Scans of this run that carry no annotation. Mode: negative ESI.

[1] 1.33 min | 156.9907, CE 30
# big peaks [40-100%]
59.0138
# mid-size peaks [10-40%]
154.9472
# small peaks [0-10%]
60.0172

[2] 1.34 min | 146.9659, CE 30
# big peaks [40-100%]
61.9883

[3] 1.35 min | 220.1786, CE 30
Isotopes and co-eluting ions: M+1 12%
# big peaks [40-100%]
220.1785
# mid-size peaks [10-40%]
59.0138
# small peaks [0-10%]
178.9851, 172.9577, 154.9481, 135.0302, 123.9020, 91.9175, 61.9880

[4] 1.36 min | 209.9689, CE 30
# big peaks [40-100%]
124.9913
# mid-size peaks [10-40%]
96.9599, 61.9883
# small peaks [0-10%]
174.9536, 172.9579, 167.0205, 154.9474, 127.0014, 125.9945, 59.0136

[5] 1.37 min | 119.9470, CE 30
# big peaks [40-100%]
61.9883
# mid-size peaks [10-40%]
59.0138
# small peaks [0-10%]
119.9468, 93.0345

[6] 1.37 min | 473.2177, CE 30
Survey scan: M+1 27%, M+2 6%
# big peaks [40-100%]
59.0138
# small peaks [0-10%]
392.8494, 61.9882, 60.0171

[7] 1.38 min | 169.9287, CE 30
# big peaks [40-100%]
84.9512, 82.9541, 61.9883
# small peaks [0-10%]
169.9288, 153.0917, 150.9886, 127.1128, 125.0971, 89.0245

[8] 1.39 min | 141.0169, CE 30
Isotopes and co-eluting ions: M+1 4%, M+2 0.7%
# big peaks [40-100%]
59.0138
# small peaks [0-10%]
60.0171

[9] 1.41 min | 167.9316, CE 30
# big peaks [40-100%]
82.9541, 61.9883
# small peaks [0-10%]
167.9319, 150.9886, 149.0094, 125.0971, 94.9806, 84.9511, 76.9700

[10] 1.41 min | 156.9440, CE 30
# big peaks [40-100%]
59.0138
# small peaks [0-10%]
154.9472, 60.0171

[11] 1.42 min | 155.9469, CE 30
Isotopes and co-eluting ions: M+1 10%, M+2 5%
# big peaks [40-100%]
59.0138
# small peaks [0-10%]
155.9465

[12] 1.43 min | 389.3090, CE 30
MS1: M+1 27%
# big peaks [40-100%]
59.0138
# small peaks [0-10%]
299.0257, 292.8912, 274.8813, 232.9253, 141.0167, 91.9189, 91.9132, 61.9882, 60.0169

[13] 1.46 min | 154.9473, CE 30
# big peaks [40-100%]
154.9472, 59.0138
# small peaks [0-10%]
94.9804, 60.0171

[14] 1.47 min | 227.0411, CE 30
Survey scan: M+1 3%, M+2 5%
# big peaks [40-100%]
59.0138
# small peaks [0-10%]
167.0198, 60.0171

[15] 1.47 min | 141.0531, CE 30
# big peaks [40-100%]
59.0138
# small peaks [0-10%]
60.0171

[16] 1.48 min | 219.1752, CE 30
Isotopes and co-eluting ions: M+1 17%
# big peaks [40-100%]
219.1752
# mid-size peaks [10-40%]
59.0138
# small peaks [0-10%]
217.0030, 178.9856, 175.9957, 174.9923, 172.9581, 154.9475, 135.0298, 60.0169

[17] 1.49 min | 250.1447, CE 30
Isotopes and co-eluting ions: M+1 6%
# big peaks [40-100%]
250.1446
# mid-size peaks [10-40%]
232.9249
# small peaks [0-10%]
228.9833, 214.9135, 137.0234, 82.9540, 61.9884

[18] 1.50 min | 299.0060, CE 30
# big peaks [40-100%]
217.0029, 59.0138
# mid-size peaks [10-40%]
297.2433, 174.9925
# small peaks [0-10%]
297.1530, 239.0586, 232.9245, 218.0062, 82.9541, 61.9882

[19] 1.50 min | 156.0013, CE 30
# big peaks [40-100%]
59.0138

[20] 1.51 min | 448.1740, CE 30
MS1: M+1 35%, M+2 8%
# big peaks [40-100%]
61.9883
# small peaks [0-10%]
412.8243, 59.0138

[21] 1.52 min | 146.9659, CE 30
# big peaks [40-100%]
61.9883

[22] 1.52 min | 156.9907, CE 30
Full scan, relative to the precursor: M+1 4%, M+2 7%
# big peaks [40-100%]
59.0138
# small peaks [0-10%]
154.9472, 60.0172

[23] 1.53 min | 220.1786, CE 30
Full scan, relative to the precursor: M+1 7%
# big peaks [40-100%]
220.1786
# mid-size peaks [10-40%]
59.0138
# small peaks [0-10%]
178.9851, 172.9582, 154.9470, 123.9019, 61.9882

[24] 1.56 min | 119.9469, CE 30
# big peaks [40-100%]
61.9883
# mid-size peaks [10-40%]
59.0138
# small peaks [0-10%]
119.9470, 93.0345

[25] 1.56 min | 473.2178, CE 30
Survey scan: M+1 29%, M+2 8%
# big peaks [40-100%]
59.0138
# mid-size peaks [10-40%]
392.8505
# small peaks [0-10%]
314.8725, 84.9510, 82.9539, 61.9883

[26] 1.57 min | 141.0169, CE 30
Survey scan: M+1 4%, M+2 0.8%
# big peaks [40-100%]
59.0138
# small peaks [0-10%]
60.0171

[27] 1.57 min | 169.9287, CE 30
# big peaks [40-100%]
84.9511, 82.9541, 61.9883
# mid-size peaks [10-40%]
125.0972
# small peaks [0-10%]
169.9285, 167.9323, 153.0917, 150.9889, 89.0245

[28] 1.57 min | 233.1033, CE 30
# big peaks [40-100%]
233.1034, 214.9140
# mid-size peaks [10-40%]
217.0719, 215.9133, 172.9576, 154.9472, 149.0093
# small peaks [0-10%]
218.0730, 216.9108, 173.9568

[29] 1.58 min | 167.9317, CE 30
# big peaks [40-100%]
82.9541, 61.9883
# mid-size peaks [10-40%]
84.9512
# small peaks [0-10%]
167.9315, 150.9886, 149.0094, 125.0970, 94.9806, 76.9700

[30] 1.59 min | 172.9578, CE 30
# big peaks [40-100%]
154.9472
# mid-size peaks [10-40%]
172.9577, 155.9468
# small peaks [0-10%]
76.9699

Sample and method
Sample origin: Homo sapiens
Mass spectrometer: Thermo Q Exactive Orbitrap
Study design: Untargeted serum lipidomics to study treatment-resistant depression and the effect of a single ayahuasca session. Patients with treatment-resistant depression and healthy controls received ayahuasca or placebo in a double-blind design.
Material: blood serum
Clinical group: healthy control
Sample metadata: chromatography: Reversed phase; ACQUITY UPLC BEH C18 (50 x 2.1 mm, 1.7 µm); sample source: Blood serum; treatment: C
Data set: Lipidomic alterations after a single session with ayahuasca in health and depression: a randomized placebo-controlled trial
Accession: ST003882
